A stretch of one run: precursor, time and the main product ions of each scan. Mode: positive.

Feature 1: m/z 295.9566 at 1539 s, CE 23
above 50% of base peak: 50.292	52.271	52.987	55.528	63.265	106.379	107.106	125.996	175.265	180.395.

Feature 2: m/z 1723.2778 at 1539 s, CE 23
above 50% of base peak: 152.788	152.802	158.981	262.599	475.156	908.528	1262.355.

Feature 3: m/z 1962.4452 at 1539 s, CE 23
above 50% of base peak: 202.089	818.369	843.925	1465.698.

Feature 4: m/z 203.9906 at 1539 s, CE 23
4-15%: 51.064	88.978	152.929. above 50% of base peak: 203.991.

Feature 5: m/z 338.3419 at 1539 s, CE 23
15-50%: 53.999	183.891	202.844. above 50% of base peak: 55.913	161.098	167.903	195.882	338.341.

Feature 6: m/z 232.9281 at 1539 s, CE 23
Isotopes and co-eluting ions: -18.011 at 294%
above 50% of base peak: 85.088	116.978	214.917.

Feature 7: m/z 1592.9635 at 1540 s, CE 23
above 50% of base peak: 160.165	210.138	223.565	225.833	244.961	287.086	437.052	444.766.

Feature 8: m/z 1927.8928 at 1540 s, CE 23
above 50% of base peak: 202.089	242.695	266.004	295.144	309.216	346.680	1740.971.

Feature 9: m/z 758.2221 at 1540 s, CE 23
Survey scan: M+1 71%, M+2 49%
below 4%: 475.002. 4-15%: 80.948	149.045	167.056	184.074	225.043	295.103	341.019	758.222. 15-50%: 221.084	239.095	281.051	355.070	359.029	415.036. above 50% of base peak: 299.062	429.088	503.108.

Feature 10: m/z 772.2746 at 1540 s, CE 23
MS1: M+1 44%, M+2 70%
15-50%: 90.090	288.045	404.088. above 50% of base peak: 80.948	221.085	239.095	369.124.

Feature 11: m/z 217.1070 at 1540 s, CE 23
15-50%: 59.001	165.127	179.784. above 50% of base peak: 155.070	217.106.

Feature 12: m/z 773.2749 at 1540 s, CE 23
above 50% of base peak: 103.048	219.831	225.044	369.122	408.131.

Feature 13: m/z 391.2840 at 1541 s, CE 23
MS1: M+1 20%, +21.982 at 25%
above 50% of base peak: 54.092	59.859	82.539	106.325	109.355	112.343	113.463	120.348	121.444	145.729	167.187	188.618	238.713	275.331	347.555.

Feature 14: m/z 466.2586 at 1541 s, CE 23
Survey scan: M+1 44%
above 50% of base peak: 76.901	92.005	162.024	241.862	350.742	388.318.

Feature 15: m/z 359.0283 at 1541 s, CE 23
above 50% of base peak: 80.023	180.152	196.890	215.997	289.051.

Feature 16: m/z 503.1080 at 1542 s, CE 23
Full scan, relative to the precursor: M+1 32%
15-50%: 64.057	203.995	281.052	330.314	344.974	359.029. above 50% of base peak: 167.055	299.061	415.038.

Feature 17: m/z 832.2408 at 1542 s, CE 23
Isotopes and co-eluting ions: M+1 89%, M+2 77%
4-15%: 107.967	139.923	201.789	281.052	295.102	304.056	359.030	503.106	637.213	672.358	723.704	731.195. 15-50%: 221.084	239.095	299.062	415.037	429.089. above 50% of base peak: 355.070.

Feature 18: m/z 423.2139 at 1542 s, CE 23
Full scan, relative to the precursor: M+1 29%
4-15%: 51.032	133.131	153.144	185.015	258.959	262.324	285.261	325.990	341.284	391.009. above 50% of base peak: 423.214.

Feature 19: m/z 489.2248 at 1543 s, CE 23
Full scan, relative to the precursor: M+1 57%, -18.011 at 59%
4-15%: 52.969	98.992	133.139	137.047	143.072	247.782	278.041	343.024	400.986	418.995. above 50% of base peak: 489.225.

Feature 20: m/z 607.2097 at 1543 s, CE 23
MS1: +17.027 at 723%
above 50% of base peak: 127.995	153.023	191.941	235.097	519.713.

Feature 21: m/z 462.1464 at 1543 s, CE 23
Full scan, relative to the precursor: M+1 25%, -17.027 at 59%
above 50% of base peak: 55.186	57.921	60.862	63.640	80.681	86.402	86.788	101.552	107.270	113.691	195.372	413.183.

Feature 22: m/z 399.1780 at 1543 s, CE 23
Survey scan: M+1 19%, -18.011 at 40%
below 4%: 68.019	81.990	258.765	266.999	339.140. above 50% of base peak: 399.178.

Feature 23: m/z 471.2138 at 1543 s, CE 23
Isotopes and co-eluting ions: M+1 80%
15-50%: 202.053	268.272	274.908	293.757	296.346	305.265	404.928. above 50% of base peak: 471.215.

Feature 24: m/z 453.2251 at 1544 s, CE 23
15-50%: 81.081	108.007	440.000. above 50% of base peak: 453.225.

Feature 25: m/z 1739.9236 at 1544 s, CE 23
above 50% of base peak: 223.111	226.848	238.412	417.535	498.966	631.871	666.485	1161.284.

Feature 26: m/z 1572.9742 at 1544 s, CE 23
above 50% of base peak: 163.818	186.423	224.020	482.336	520.006	524.008	704.073	732.706.

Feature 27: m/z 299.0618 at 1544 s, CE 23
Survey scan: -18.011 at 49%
15-50%: 57.047	220.767. above 50% of base peak: 218.076	225.127	299.061.

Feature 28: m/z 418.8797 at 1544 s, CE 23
above 50% of base peak: 65.771	71.980	80.543	84.376	89.184	147.798	155.880	179.141	244.448	345.622.

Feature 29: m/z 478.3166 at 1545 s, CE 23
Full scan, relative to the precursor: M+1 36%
above 50% of base peak: 72.993	78.031	149.116	430.977	432.832.

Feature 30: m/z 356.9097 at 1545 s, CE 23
above 50% of base peak: 87.935	187.218	241.038	287.007.

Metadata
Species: Homo sapiens
Acquired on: Thermo Orbitrap Exploris 240
Study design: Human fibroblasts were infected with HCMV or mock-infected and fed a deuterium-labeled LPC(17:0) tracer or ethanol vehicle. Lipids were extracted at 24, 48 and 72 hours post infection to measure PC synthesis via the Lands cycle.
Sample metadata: material: cultured fibroblast cells; time: 24 hours post infection; treatment: mock infection; strain: HFF-hTERT fibroblasts; chromatography: Reversed phase; Phenomenex Kinetex C18 (100 x 2.1mm,2.6um)
Study: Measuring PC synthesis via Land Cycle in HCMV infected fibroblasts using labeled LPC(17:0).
